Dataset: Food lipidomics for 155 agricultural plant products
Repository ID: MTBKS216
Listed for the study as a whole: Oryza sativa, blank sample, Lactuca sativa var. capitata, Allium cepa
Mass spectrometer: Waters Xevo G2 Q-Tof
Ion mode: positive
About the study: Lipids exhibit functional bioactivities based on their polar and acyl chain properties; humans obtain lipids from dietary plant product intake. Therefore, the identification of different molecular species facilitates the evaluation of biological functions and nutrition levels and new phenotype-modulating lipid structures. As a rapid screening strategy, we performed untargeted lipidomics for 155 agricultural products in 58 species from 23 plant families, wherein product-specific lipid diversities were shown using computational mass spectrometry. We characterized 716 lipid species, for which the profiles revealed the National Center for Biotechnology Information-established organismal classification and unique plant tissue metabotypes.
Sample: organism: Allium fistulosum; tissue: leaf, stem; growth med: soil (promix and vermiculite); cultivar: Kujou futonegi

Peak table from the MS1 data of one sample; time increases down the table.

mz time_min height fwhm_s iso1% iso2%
757.4665 2.55 3.4e2 5 - -
581.3916 2.57 5.5e2 9 - -
658.3854 2.57 4.5e2 5 - -
660.4681 2.57 3.5e2 9 - -
688.4889 2.57 3.4e2 14 - -
714.4987 2.57 2.9e2 11 - -
586.4278 2.59 5.8e2 10 - -
582.3791 2.59 4.4e2 8 - -
743.4313 2.59 3.7e2 3 - -
645.4309 2.59 3.2e2 5 - -
824.5451 2.60 7.0e2 9 - -
149.0231 2.61 6.1e2 4 - -
568.4242 2.61 5.1e2 8 - -
822.5277 2.62 6.4e2 3 - -
301.2115 2.62 3.6e2 10 - -
690.5114 2.62 3.2e2 16 - -
271.2771 2.64 5.1e2 6 - -
170.1307 2.64 4.7e2 9 - -
118.0871 2.64 4.0e2 12 - -
566.4059 2.66 7.9e2 5 - -
171.1450 2.66 3.0e2 4 - -
491.3542 2.68 1.4e3 6 - -
602.3067 2.68 3.9e2 8 - -
271.2087 2.68 2.7e2 7 - -
491.3465 2.70 1.4e3 8 - -
181.1234 2.70 1.2e3 5 - -
1071.5712 2.70 9.5e2 5 243 -
509.3588 2.70 7.7e2 5 - -
986.5939 2.70 6.9e2 5 - -
391.2845 2.70 6.7e2 7 - -
1072.8930 2.70 6.1e2 5 - -
444.3811 2.70 4.2e2 3 - -
968.5730 2.70 3.9e2 5 - -
969.5936 2.71 4.1e2 5 - -
1077.2347 2.71 3.8e2 4 - -
209.1583 2.71 3.0e2 5 - -
822.5449 2.72 6.6e2 7 - -
975.5648 2.72 2.6e2 7 - -
328.3175 2.73 7.0e2 13 - -
188.9567 2.74 1.1e3 4 - -
149.0247 2.74 5.4e2 6 - -
617.4268 2.75 5.1e2 4 - -
567.3835 2.75 3.8e2 6 - -
582.4083 2.75 3.6e2 7 - -
170.1280 2.76 4.4e2 9 - -
393.2837 2.76 3.0e2 10 - -
581.4003 2.76 2.6e2 10 - -
1146.0191 2.78 1.0e3 3 120 -
800.4963 2.78 3.6e2 4 - -
815.5620 2.79 4.1e2 5 - -
301.2104 2.79 2.8e2 10 - -
715.5034 2.79 2.7e2 6 - -
764.5049 2.80 1.5e3 5 - -
629.4473 2.80 4.8e2 6 - -
312.2461 2.83 6.4e2 6 - -
826.5576 2.83 8.4e2 9 - -
159.1143 2.83 6.1e2 2 - -
566.3952 2.83 4.9e2 11 - -
175.1465 2.84 4.2e2 4 - -
792.5054 2.84 4.0e2 9 - -
491.3502 2.85 7.9e2 5 - -
601.3214 2.85 7.3e2 5 - -
1072.5524 2.85 6.5e2 7 - -
521.3499 2.85 3.6e2 3 - -
445.3060 2.85 3.0e2 4 - -
604.4353 2.86 1.2e3 4 - -
491.3564 2.86 8.4e2 6 - -
147.9267 2.86 6.6e2 11 - -
814.5562 2.86 4.0e2 3 - -
1071.5395 2.86 3.2e2 3 - -
585.4114 2.88 1.2e3 10 - -
144.9777 2.88 3.0e2 4 - -
221.1493 2.89 7.7e2 6 - -
970.5959 2.89 7.2e2 5 - -
848.5921 2.89 3.3e2 7 - -
782.5379 2.89 2.8e2 5 - -
630.4572 2.90 4.0e2 9 - -
617.4216 2.90 3.9e2 5 - -
818.5682 2.90 3.8e2 4 - -
129.1034 2.90 2.9e2 5 - -
1068.2224 2.91 8.4e2 4 - -
809.5484 2.91 7.7e2 3 - -
1599.3479 2.91 3.6e2 3 95 -
818.5350 2.91 2.9e2 6 - -
1067.8964 2.92 1.2e3 4 - -
310.3082 2.92 1.0e3 4 22 -
829.4928 2.92 9.5e2 6 - -
822.5510 2.92 4.1e2 3 56 -
756.5055 2.92 2.8e2 6 - -
671.4725 2.92 2.7e2 2 - -
812.5348 2.93 1.1e3 10 - -
790.5468 2.93 5.9e2 6 - -
829.5229 2.93 5.0e2 5 - -
970.6430 2.93 3.4e2 4 - -
1074.2174 2.93 3.2e2 3 - -
328.3273 2.93 2.8e2 6 - -
829.5025 2.94 1.1e3 5 - -
830.5170 2.94 6.2e2 5 - -
279.1610 2.94 3.5e2 4 - -
502.4005 2.94 3.4e2 8 - -
778.5328 2.94 3.2e2 4 - -
611.4759 2.95 1.5e3 4 - -
627.4661 2.95 1.1e3 3 40 56
379.2588 2.95 9.1e2 3 30 -
609.4402 2.95 5.1e2 2 - -
797.5427 2.95 3.6e2 5 - -
830.5433 2.95 2.8e2 5 - -
811.4874 2.96 1.2e3 4 - -
795.5274 2.96 4.1e2 3 - -
628.1780 2.96 3.1e2 4 - -
664.4458 2.97 1.2e3 5 - -
566.3690 2.97 6.2e2 4 - -
1067.5749 2.97 5.4e2 2 - -
118.0867 2.97 4.0e2 20 - -
809.5904 2.97 3.8e2 3 - -
796.5342 2.98 5.5e2 6 - -
241.2019 2.98 3.3e2 8 - -
795.5612 2.98 3.3e2 3 - -
804.5592 2.98 2.8e2 5 - -
712.4779 2.99 5.0e2 3 - -
219.1735 2.99 3.1e2 6 - -
806.5317 3.00 1.0e3 4 - -
568.3989 3.01 3.5e2 10 - -
171.1494 3.01 3.4e2 10 - -
566.3853 3.02 6.1e2 15 - -
181.1212 3.02 5.7e2 8 - -
782.5490 3.02 3.0e2 6 - -
689.4926 3.02 2.7e2 7 - -
428.2936 3.02 2.6e2 7 - -
788.5555 3.03 6.5e2 2 - -
854.5812 3.05 1.5e3 9 - -
601.3428 3.05 1.1e3 5 - -
566.3797 3.05 6.0e2 14 - -
794.5352 3.05 5.9e2 11 - -
690.5058 3.05 5.5e2 19 - -
336.2563 3.05 3.2e2 6 - -
521.3577 3.05 2.7e2 6 - -
856.5900 3.05 2.7e2 9 - -
427.7934 3.07 7.0e2 5 - -
241.2063 3.07 3.5e2 8 - -
688.4860 3.09 3.4e2 10 - -
121.1181 3.09 3.2e2 5 - -
761.4912 3.09 3.0e2 7 - -
449.3281 3.11 1.1e3 7 - -
371.3188 3.11 8.9e2 5 - -
170.1310 3.11 6.7e2 10 - -
434.8067 3.11 5.8e2 10 - -
832.5695 3.11 5.5e2 6 - -
520.3470 3.11 4.4e2 8 - -
207.1624 3.11 4.3e2 9 - -
113.1351 3.11 4.0e2 3 - -
814.5555 3.13 1.4e3 10 - -
150.0261 3.13 1.2e3 10 - -
736.4873 3.13 8.7e2 6 - -
251.1265 3.13 6.8e2 6 - -
191.0686 3.13 5.2e2 8 - -
712.4898 3.14 4.3e2 9 - -
710.4745 3.14 4.2e2 7 - -
118.0879 3.14 4.2e2 22 - -
259.1946 3.14 3.6e2 7 - -
147.9316 3.16 1.0e3 14 - -
397.3749 3.16 5.6e2 5 - -
611.4721 3.16 5.3e2 7 - -
743.4275 3.16 4.0e2 5 - -
775.5377 3.16 3.9e2 7 - -
565.3921 3.16 3.5e2 16 - -
861.4782 3.19 1.0e3 6 - -
688.4937 3.19 4.5e2 8 - -
338.2505 3.19 3.7e2 7 - -
822.5623 3.19 3.0e2 6 - -
429.7976 3.19 3.0e2 8 - -
689.4837 3.19 2.9e2 5 - -
860.5306 3.20 1.5e3 3 - -
789.5680 3.20 1.5e3 6 - -
804.5349 3.20 1.2e3 7 - -
149.9314 3.20 9.3e2 38 - -
827.5973 3.20 9.0e2 7 - -
279.1625 3.20 8.2e2 5 - -
408.7685 3.20 7.6e2 3 - -
181.1246 3.20 7.3e2 9 - -
792.5479 3.20 6.4e2 5 - -
836.5800 3.20 5.6e2 8 - -
530.4430 3.20 4.8e2 5 - -
857.6372 3.20 4.1e2 2 - -
582.4096 3.20 3.4e2 7 - -
837.5653 3.20 3.1e2 5 - -
401.7851 3.21 8.6e2 4 50 -
188.9583 3.21 8.3e2 22 - -
339.2704 3.21 7.3e2 4 - -
831.6120 3.21 5.1e2 4 - -
842.5657 3.21 4.9e2 9 - -
763.5068 3.21 4.6e2 5 - -
812.5755 3.21 4.6e2 11 - -
828.5227 3.21 3.9e2 5 - -
716.5070 3.21 3.7e2 7 - -
774.5412 3.21 2.8e2 12 - -
648.5252 3.21 2.7e2 3 - -
416.3012 3.21 2.6e2 7 - -
394.7732 3.22 1.1e3 5 - -
945.3955 3.22 5.8e2 5 - -
718.5028 3.22 4.9e2 5 - -
142.0272 3.22 4.6e2 4 - -
331.2671 3.22 4.4e2 4 - -
807.5469 3.22 4.2e2 6 - -
765.4721 3.24 7.4e2 3 - -
313.3334 3.24 6.9e2 3 - -
430.7999 3.24 6.2e2 7 - -
851.5920 3.24 5.7e2 5 - -
780.5268 3.24 3.1e2 3 - -
587.4551 3.24 2.6e2 6 - -
487.3412 3.24 1.5e3 3 - -
714.5021 3.24 7.7e2 4 - -
489.3578 3.24 7.0e2 2 - -
815.5613 3.24 4.0e2 3 - -
782.5687 3.24 3.7e2 9 - -
612.4619 3.24 2.6e2 4 - -
850.5659 3.25 7.5e2 8 - -
737.4274 3.25 6.3e2 3 - -
812.5881 3.25 5.8e2 3 - -
602.4134 3.25 5.3e2 4 - -
593.4381 3.25 4.3e2 4 - -
758.5740 3.25 3.7e2 13 - -
393.2932 3.25 3.6e2 3 - -
170.1229 3.25 3.5e2 4 - -
423.4214 3.25 3.0e2 4 - -
774.5188 3.26 4.9e2 3 - -
181.1183 3.26 4.3e2 2 - -
737.4580 3.26 3.3e2 3 - -
643.4820 3.26 2.9e2 6 - -
710.4951 3.26 2.8e2 6 - -
190.9578 3.27 6.2e2 12 - -
569.4326 3.27 3.7e2 5 - -
834.5257 3.27 6.1e2 1 - -
828.5807 3.27 5.8e2 5 - -
806.5546 3.27 4.6e2 2 - -
748.5446 3.27 3.0e2 4 - -
792.5646 3.27 2.7e2 2 - -
788.5299 3.28 1.4e3 2 - -
804.5241 3.28 1.3e3 4 - -
826.5849 3.28 7.2e2 2 - -
797.5365 3.28 6.5e2 1 - -
181.1228 3.28 4.7e2 4 - -
791.5760 3.28 2.8e2 4 - -
392.2836 3.28 1.3e3 2 - -
667.4436 3.28 4.9e2 3 - -
787.5509 3.28 3.3e2 1 - -
147.9341 3.29 7.4e2 4 - -
602.4297 3.29 6.0e2 2 - -
170.1326 3.29 5.7e2 5 - -
851.5845 3.29 5.0e2 2 47 -
799.5526 3.29 3.9e2 2 - -
171.1501 3.29 3.6e2 3 - -
207.1590 3.29 3.0e2 5 - -
783.4873 3.29 9.9e2 2 - -
805.5496 3.29 3.7e2 2 - -
806.5013 3.29 3.1e2 2 - -
389.1326 3.30 1.5e3 3 - -
775.5676 3.30 6.1e2 5 - -
720.5002 3.30 5.3e2 5 - -
833.5535 3.30 4.9e2 3 - -
566.3672 3.30 4.7e2 2 - -
667.4203 3.30 4.6e2 2 - -
756.5590 3.30 3.3e2 2 - -
856.6203 3.30 2.7e2 1 - -
760.4886 3.30 7.3e2 5 - -
797.5519 3.30 6.2e2 3 - -
730.5002 3.30 4.9e2 5 - -
970.5857 3.30 3.9e2 1 - -
814.5421 3.30 3.3e2 4 - -
832.5071 3.31 1.5e3 5 - -
583.4066 3.31 1.4e3 2 - -
811.5758 3.31 6.3e2 1 - -
816.5314 3.31 5.2e2 7 - -
846.3938 3.31 4.2e2 4 - -
761.4809 3.31 3.8e2 4 - -
760.5164 3.31 3.6e2 4 - -
794.5388 3.31 3.2e2 3 - -
774.5625 3.32 1.2e3 4 - -
850.5829 3.32 1.2e3 7 - -
409.3682 3.32 1.1e3 3 - -
190.9510 3.32 3.5e2 3 - -
467.4241 3.32 3.4e2 1 - -
425.8005 3.33 9.3e2 6 53 -
321.3149 3.33 8.2e2 8 - -
325.3082 3.33 6.0e2 3 - -
690.5052 3.33 5.2e2 4 - -
688.4845 3.33 5.0e2 3 - -
756.5441 3.33 4.5e2 9 - -
758.4881 3.34 7.8e2 4 - -
334.2683 3.34 7.5e2 8 - -
1116.6682 3.34 6.0e2 4 98 -
840.5487 3.34 4.7e2 11 - -
800.5907 3.34 3.5e2 6 - -
575.4960 3.34 2.9e2 7 - -
811.5609 3.36 1.2e3 5 - -
656.5040 3.36 1.0e3 6 - -
800.5669 3.36 8.8e2 8 - -
789.5253 3.36 7.5e2 9 - -
279.1624 3.36 7.3e2 11 - -
809.5276 3.36 7.2e2 6 - -
809.5678 3.36 7.1e2 7 - -
782.5626 3.36 5.4e2 16 46 -
611.4610 3.36 4.8e2 4 - -
688.4964 3.36 4.7e2 9 - -
712.4907 3.36 2.7e2 5 - -
714.5085 3.38 8.7e2 12 - -
690.4970 3.38 4.2e2 6 - -
338.2739 3.41 1.2e3 10 - -
190.9599 3.41 6.2e2 23 - -
349.2492 3.46 1.1e3 6 - -
642.5238 3.48 8.1e2 10 - -
413.7992 3.48 5.4e2 9 - -
1079.5951 3.48 3.0e2 11 - -
758.5504 3.55 1.1e3 13 - -
720.5139 3.63 1.1e3 6 - -
190.9546 3.63 5.5e2 28 - -
716.5204 3.66 1.5e3 6 - -
149.9286 3.66 5.0e2 15 - -
1461.0028 3.70 8.3e2 15 - -
1462.9938 3.73 1.3e3 13 - -
1526.0812 3.73 8.5e2 19 - -
1477.0196 3.77 1.2e3 13 - -
261.2211 3.77 9.0e2 13 - -
1516.0665 3.81 7.3e2 18 - -
925.5251 3.85 6.1e2 19 - -
780.2379 3.85 4.3e2 9 - -
790.5594 3.92 1.1e3 20 - -
1527.1075 3.99 1.5e3 7 - -
1521.0759 4.03 6.1e2 22 - -
903.5604 4.10 1.6e3 6 70 -
793.5732 4.10 1.0e3 13 - -
1491.0640 4.10 3.4e2 13 - -
184.0724 4.13 1.4e3 21 - -
1446.0869 4.13 1.0e3 13 - -
1446.0340 4.13 9.5e2 26 - -
1536.0908 4.13 5.4e2 15 - -
1530.1306 4.13 5.1e2 24 - -
720.5445 4.17 1.5e3 11 - -
1471.0238 4.17 1.2e3 11 - -
759.0117 4.17 5.5e2 9 - -
338.2748 4.17 5.4e2 28 - -
850.5960 4.17 4.8e2 8 - -
600.5070 4.20 1.4e3 17 - -
921.5680 4.20 1.2e3 13 - -
747.5566 4.24 1.3e3 15 - -
784.3385 4.24 8.6e2 17 - -
888.6269 4.28 1.3e3 9 - -
715.4906 4.28 3.9e2 21 - -
923.5116 4.31 1.4e3 9 - -
844.6366 4.31 5.4e2 11 - -
818.6311 4.31 2.7e2 13 - -
551.4223 4.35 1.1e3 21 42 -
439.4519 4.35 8.1e2 13 - -
969.5578 4.35 7.8e2 6 - -
868.6517 4.35 6.6e2 11 61 -
925.5272 4.38 1.4e3 15 - -
903.5548 4.38 8.6e2 19 - -
1007.6433 4.38 7.2e2 17 - -
437.4341 4.38 6.5e2 17 - -
595.5159 4.38 5.5e2 15 - -
149.0237 4.38 4.3e2 21 - -
603.5344 4.41 1.5e3 15 - -
577.4980 4.41 8.5e2 13 - -
965.5711 4.41 6.7e2 17 - -
714.5268 4.41 4.6e2 13 - -
840.6422 4.45 1.2e3 15 - -
568.4277 4.49 1.2e3 11 - -
720.5483 4.49 1.2e3 9 - -
951.5113 4.49 9.9e2 9 - -
966.5893 4.49 9.1e2 19 - -
995.6380 4.49 4.7e2 14 - -
341.3038 4.52 1.1e3 11 - -
919.5500 4.52 7.3e2 12 - -
947.6035 4.52 6.6e2 9 - -
935.5686 4.52 6.3e2 19 - -
902.6745 4.52 5.5e2 9 - -
688.4878 4.52 4.7e2 46 - -
994.6221 4.52 4.6e2 14 - -
749.5846 4.56 9.1e2 8 - -
786.3758 4.56 5.4e2 9 - -
819.6430 4.56 3.8e2 8 - -
170.1306 4.59 9.6e2 8 - -
188.9574 4.59 8.7e2 27 - -
1065.5731 4.59 4.9e2 14 87 -
1542.1687 4.62 3.4e2 7 - -
846.6518 4.62 2.9e2 20 - -
771.5700 4.64 1.5e3 16 - -
809.5917 4.64 1.2e3 12 - -
470.4905 4.64 8.8e2 10 - -
947.5727 4.64 8.1e2 14 - -
1008.6516 4.64 7.3e2 21 - -
766.5433 4.64 4.2e2 12 - -
190.9575 4.67 7.2e2 51 - -
905.5477 4.67 6.0e2 18 - -
889.4942 4.67 5.5e2 21 - -
1007.6215 4.67 4.6e2 14 - -
575.5099 4.67 3.6e2 10 - -
901.5246 4.67 3.0e2 8 - -
765.6226 4.69 1.1e3 10 - -
815.6350 4.69 8.9e2 28 - -
